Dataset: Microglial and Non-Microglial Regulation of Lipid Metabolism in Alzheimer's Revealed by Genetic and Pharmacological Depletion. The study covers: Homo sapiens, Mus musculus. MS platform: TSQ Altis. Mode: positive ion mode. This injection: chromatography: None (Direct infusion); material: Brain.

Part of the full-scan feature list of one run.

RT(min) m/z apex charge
0.04 563.7 4.7e5 -
0.06 554.8 8.3e5 -
0.06 553.9 6.9e5 -
0.06 731.9 4.1e5 -
0.06 642.9 3.6e5 -
0.07 558.8 7.4e5 -
0.07 612.6 3.5e5 -
0.08 559.4 5.9e5 -
0.08 717.7 4.1e5 -
0.08 872.3 3.7e5 -
0.08 718.7 3.5e5 -
0.08 746.9 5.7e5 -
0.08 728.0 3.8e5 -
0.08 898.0 3.5e5 -
0.09 774.1 8.4e5 -
0.09 785.6 7.4e5 -
0.09 688.5 4.1e5 -
0.09 938.1 3.7e5 -
0.09 825.0 3.7e5 -
0.10 510.4 7.9e5 -
0.10 654.5 4.9e5 -
0.10 656.2 4.9e5 -
0.10 542.3 4.4e5 -
0.10 506.8 4.0e5 -
0.10 608.7 3.7e5 -
0.11 635.2 5.3e5 -
0.11 641.5 4.5e5 -
0.11 625.5 4.3e5 -
0.11 729.0 4.0e5 -
0.11 536.3 3.8e5 -
0.12 809.8 5.8e5 -
0.12 631.5 5.4e5 -
0.12 549.4 5.4e5 -
0.12 584.9 4.1e5 -
0.12 900.5 3.9e5 -
0.12 665.2 3.6e5 -
0.13 719.5 3.9e5 -
0.13 943.6 6.7e5 -
0.13 840.0 5.2e5 -
0.13 577.5 3.6e5 -
0.14 533.4 5.1e5 -
0.14 626.5 4.6e5 -
0.14 556.4 4.4e5 -
0.14 727.0 4.1e5 -
0.14 860.8 4.1e5 -
0.14 543.4 4.0e5 -
0.14 805.2 3.9e5 -
0.15 776.3 5.3e5 -
0.15 518.9 4.7e5 -
0.15 687.8 3.7e5 -
0.16 584.2 6.6e5 -
0.16 778.2 5.6e5 -
0.16 678.5 5.4e5 -
0.16 583.6 4.9e5 -
0.16 602.3 4.2e5 -
0.16 924.8 3.4e5 -
0.17 874.0 5.9e5 -
0.17 538.0 5.6e5 -
0.17 582.6 5.4e5 -
0.17 555.2 4.9e5 -
0.17 899.4 3.9e5 -
0.17 664.2 3.7e5 -
0.18 532.8 5.7e5 -
0.18 557.6 4.9e5 -
0.18 847.9 4.3e5 -
0.18 886.8 4.0e5 -
0.18 655.3 3.9e5 -
0.18 579.2 3.8e5 -
0.18 713.4 1.3e6 1
0.18 624.8 5.6e5 -
0.18 557.0 5.4e5 -
0.18 668.7 5.3e5 -
0.18 520.8 4.7e5 -
0.18 879.9 4.1e5 -
0.18 534.8 4.1e5 -
0.18 731.8 4.0e5 -
0.18 902.3 4.0e5 -
0.18 926.4 3.7e5 -
0.18 957.6 3.7e5 -
0.19 754.2 7.5e5 -
0.19 785.7 5.3e5 -
0.19 541.2 5.0e5 -
0.19 875.6 4.5e5 -
0.19 730.9 4.4e5 -
0.19 891.3 4.2e5 -
0.19 601.9 3.8e5 -
0.19 914.6 3.6e5 -
0.19 959.4 3.5e5 -
0.19 925.8 3.4e5 -
0.20 561.4 6.4e5 -
0.20 635.5 4.6e5 -
0.20 704.3 4.6e5 -
0.20 886.5 3.6e5 -
0.20 708.0 3.6e5 -
0.21 629.3 6.9e5 -
0.21 600.4 6.2e5 -
0.21 541.8 4.5e5 -
0.21 584.7 3.4e5 -
0.21 585.8 3.3e5 -
0.22 961.7 7.8e5 -
0.22 553.6 5.4e5 -
0.22 575.8 5.1e5 -
0.22 594.4 4.9e5 -
0.22 630.3 4.8e5 -
0.22 808.1 4.3e5 -
0.22 938.4 3.6e5 -
0.22 690.1 3.3e5 -
0.23 761.2 8.2e5 -
0.23 754.8 5.8e5 -
0.23 675.2 4.7e5 -
0.23 592.9 4.7e5 -
0.23 625.6 4.0e5 -
0.23 980.2 3.5e5 -
0.23 726.9 3.5e5 -
0.23 956.5 3.4e5 -
0.23 778.5 7.4e5 -
0.23 532.9 6.0e5 -
0.23 906.5 5.7e5 -
0.23 905.6 4.8e5 -
0.23 968.1 4.1e5 -
0.23 908.0 3.9e5 -
0.23 996.3 3.8e5 -
0.23 832.1 3.8e5 -
0.23 557.5 3.6e5 -
0.23 971.5 3.5e5 -
0.23 643.9 3.3e5 -
0.24 514.9 4.9e5 -
0.24 510.0 4.4e5 -
0.24 897.5 4.1e5 -
0.24 759.7 4.1e5 -
0.24 587.8 4.1e5 -
0.24 560.6 3.8e5 -
0.24 883.0 3.5e5 -
0.24 621.5 3.4e5 -
0.25 866.5 7.6e5 -
0.25 865.5 6.6e5 -
0.25 780.1 6.4e5 -
0.25 901.4 4.7e5 -
0.25 864.8 4.4e5 -
0.25 715.0 3.9e5 -
0.25 626.6 3.6e5 -
0.26 583.3 7.3e5 -
0.26 598.9 5.0e5 -
0.26 609.2 4.7e5 -
0.26 915.5 4.1e5 -
0.26 637.6 3.8e5 -
0.27 917.3 5.2e5 -
0.27 688.5 5.1e5 -
0.27 587.1 4.4e5 -
0.27 873.5 4.0e5 -
0.27 884.6 3.6e5 -
0.27 611.0 3.5e5 -
0.27 962.1 3.3e5 -
0.28 559.1 5.9e5 -
0.28 635.1 5.3e5 -
0.28 892.5 4.2e5 -
0.28 687.2 4.1e5 -
0.28 653.7 3.7e5 -
0.28 747.8 4.8e5 -
0.28 997.5 3.6e5 -
0.28 982.7 3.4e5 -
0.28 752.8 3.3e5 -
0.29 625.2 5.5e5 -
0.29 830.9 4.4e5 -
0.29 540.5 3.8e5 -
0.30 600.6 4.3e5 -
0.30 912.5 4.2e5 -
0.30 587.5 3.7e5 -
0.30 709.9 3.5e5 -
0.30 938.7 3.3e5 -
0.31 597.7 4.3e5 -
0.31 916.3 3.8e5 -
0.31 610.4 3.8e5 -
0.33 715.3 5.2e5 -
0.33 557.2 4.6e5 -
0.33 567.8 4.1e5 -
0.33 660.3 3.8e5 -
0.33 925.5 3.8e5 -
0.33 611.2 3.7e5 -
0.33 949.5 3.6e5 -
0.33 800.5 2.0e6 1
0.33 581.0 5.0e5 -
0.33 609.4 4.6e5 1
0.33 630.9 4.6e5 -
0.33 599.9 4.3e5 -
0.33 560.2 4.0e5 -
0.33 641.8 4.0e5 -
0.33 528.5 3.9e5 -
0.33 932.6 3.8e5 -
0.33 708.2 3.5e5 -
0.33 871.6 3.3e5 -
0.33 954.8 3.3e5 -
0.34 560.9 5.7e5 -
0.34 515.2 5.4e5 -
0.34 635.3 4.2e5 -
0.34 594.0 3.7e5 -
0.35 725.8 5.1e5 -
0.35 827.5 4.7e5 -
0.35 966.5 4.6e5 -
0.35 576.0 4.4e5 -
0.35 733.8 4.4e5 -
0.35 608.2 4.2e5 -
0.35 583.9 3.8e5 -
0.36 703.6 5.9e5 -
0.36 894.7 4.9e5 -
0.36 869.8 3.8e5 -
0.36 845.4 3.7e5 -
0.36 654.9 3.7e5 -
0.36 520.8 3.6e5 -
0.36 873.1 3.5e5 -
0.36 829.8 3.4e5 -
0.36 716.8 3.4e5 -
0.36 665.7 3.3e5 -
0.37 721.4 5.6e5 -
0.37 550.9 5.6e5 -
0.37 749.2 4.7e5 -
0.37 663.1 4.5e5 -
0.37 605.0 4.4e5 -
0.37 897.9 4.1e5 -
0.37 961.9 4.1e5 -
0.37 927.5 3.6e5 -
0.38 824.5 5.9e5 1
0.38 580.0 5.7e5 -
0.38 764.1 5.7e5 -
0.38 752.9 5.4e5 -
0.38 748.5 5.3e5 -
0.38 558.0 4.1e5 -
0.38 897.1 4.1e5 -
0.38 981.0 3.6e5 1
0.38 601.5 4.5e5 -
0.38 779.0 4.3e5 -
0.38 728.7 4.2e5 -
0.38 557.6 3.8e5 -
0.38 987.6 3.8e5 -
0.38 859.2 3.6e5 -
0.38 856.9 3.6e5 -
0.38 665.3 3.4e5 -
0.39 618.1 4.1e5 -
0.39 584.6 4.0e5 -
0.39 952.4 3.9e5 -
0.39 602.5 3.8e5 -
0.39 689.2 3.8e5 -
0.39 535.8 3.6e5 -
0.40 511.2 8.9e5 -
0.40 513.3 6.7e5 -
0.40 656.6 3.8e5 -
0.40 879.0 3.6e5 -
0.41 639.3 6.3e5 -
0.41 732.3 4.9e5 -
0.41 653.5 4.8e5 -
0.41 847.7 4.2e5 -
0.41 647.7 3.9e5 -
0.41 541.6 3.8e5 -
0.41 785.4 3.7e5 -
0.42 662.5 5.8e5 -
0.42 858.1 3.6e5 -
0.43 844.5 1.3e6 1
0.43 541.2 6.4e5 -
0.43 577.0 5.2e5 -
0.43 514.3 4.0e5 -
0.43 758.0 3.9e5 -
0.43 583.1 7.6e5 -
0.43 535.2 5.4e5 -
0.43 522.6 4.7e5 -
0.43 667.7 3.5e5 -
0.44 642.6 4.3e5 -
0.44 714.6 3.7e5 -
0.44 874.1 3.6e5 -
0.44 571.7 3.5e5 -
0.44 971.5 3.4e5 -
0.45 526.3 8.3e5 -
0.45 837.6 4.7e5 -
0.45 581.3 4.6e5 -
0.45 522.1 4.6e5 -
0.45 627.1 4.5e5 -
0.45 715.6 4.3e5 -
0.45 689.7 3.9e5 -
0.45 882.1 3.5e5 -
0.45 622.1 3.4e5 -
0.46 921.4 7.6e5 1
0.46 807.1 5.1e5 -
0.46 923.6 5.0e5 -
0.46 518.8 4.8e5 -
0.46 603.3 4.6e5 -
0.46 570.9 4.6e5 -
0.46 829.5 4.2e5 -
0.46 612.4 3.8e5 -
0.46 899.0 3.6e5 -
0.47 832.5 7.9e5 -
0.47 582.6 5.8e5 -
0.47 888.6 5.5e5 -
0.47 822.8 5.1e5 -
0.47 520.4 4.3e5 -
0.47 646.0 4.0e5 -
0.47 970.4 3.8e5 -
0.47 655.8 3.5e5 -
0.48 556.6 6.2e5 -
0.48 897.5 5.9e5 -
0.48 734.6 5.8e5 -
0.48 898.4 5.6e5 1
0.48 532.4 5.3e5 -
0.48 853.7 4.1e5 -
0.48 586.5 3.9e5 -
0.48 881.2 3.8e5 -
0.48 886.7 3.6e5 1
0.48 973.4 3.3e5 1
0.49 754.5 9.4e5 -
0.49 552.9 5.9e5 -
0.49 663.1 5.1e5 -
0.49 597.5 4.8e5 -
0.49 513.5 4.5e5 -
0.49 891.7 4.5e5 -
0.49 577.7 4.2e5 -
0.49 616.3 3.9e5 -
0.49 593.3 6.0e5 -
0.49 668.3 5.3e5 -
0.49 572.6 5.0e5 -
0.49 619.0 4.3e5 -
0.49 644.3 3.7e5 -
0.50 684.5 7.5e5 -
0.50 909.5 6.7e5 -
0.50 672.4 3.4e5 -
0.51 721.5 6.1e5 -
0.51 559.2 5.4e5 -
0.51 876.5 4.5e5 -
0.51 748.9 4.5e5 -
0.51 914.5 4.4e5 -
0.51 579.3 4.1e5 -
0.51 586.3 3.8e5 -
0.51 728.9 3.8e5 -
0.51 536.5 3.7e5 -
0.51 720.5 3.6e5 -
0.51 719.4 3.4e5 -
0.52 708.5 5.3e5 1
0.52 598.3 5.2e5 -
0.52 748.3 5.0e5 -
0.52 604.4 4.6e5 -
0.52 587.4 4.0e5 -
0.52 580.6 3.9e5 -
0.52 960.5 3.9e5 -
0.52 629.9 3.4e5 -
0.53 621.2 7.0e5 -
0.53 622.4 5.3e5 1
0.53 620.4 5.3e5 -
0.53 554.9 5.1e5 -
0.53 581.5 4.5e5 -
0.53 689.4 4.2e5 -
0.53 862.6 3.8e5 -
0.53 655.4 3.7e5 -
0.54 968.4 4.1e5 -
0.54 956.5 3.5e5 -
0.54 927.8 3.4e5 -
0.54 866.6 3.4e5 -
0.54 950.6 3.9e5 -
0.54 535.7 3.6e5 -
0.54 949.9 3.4e5 -
0.55 641.0 4.0e5 -
0.55 835.0 3.9e5 -
0.55 880.2 3.6e5 -
0.56 704.4 5.6e5 -
0.56 750.1 5.1e5 -
0.56 601.6 5.0e5 -
0.56 902.1 4.7e5 -
0.56 938.5 4.4e5 -
0.56 670.9 3.9e5 -
0.56 650.6 3.9e5 -
0.56 567.8 3.9e5 -
0.56 867.8 3.5e5 -
0.56 960.3 3.5e5 -
0.56 884.9 3.4e5 -
0.56 626.6 3.3e5 -
0.56 685.7 3.3e5 -
0.57 965.7 6.6e5 1
0.57 524.5 6.3e5 -
0.57 673.3 6.3e5 -
0.57 609.1 4.8e5 -
0.57 964.6 4.8e5 -
0.57 860.9 4.6e5 -
0.57 540.2 4.1e5 -
0.57 579.0 3.8e5 -
0.57 708.3 3.7e5 -
0.58 888.4 5.3e5 1
0.58 887.5 4.0e5 -
0.58 638.5 3.6e5 -
0.58 647.9 3.5e5 -
0.58 585.1 3.4e5 -
0.58 988.6 3.4e5 -
0.58 973.8 3.3e5 -
0.59 734.2 6.7e5 -
0.59 591.3 5.9e5 -
0.59 588.1 5.8e5 -
0.59 514.6 4.4e5 -
0.59 805.1 3.9e5 -
0.59 582.1 3.6e5 -
0.59 619.9 3.4e5 -
0.59 610.7 3.4e5 -
0.59 647.4 8.6e5 -
0.59 879.6 4.3e5 -
0.59 865.4 4.2e5 -
0.59 992.4 3.5e5 -
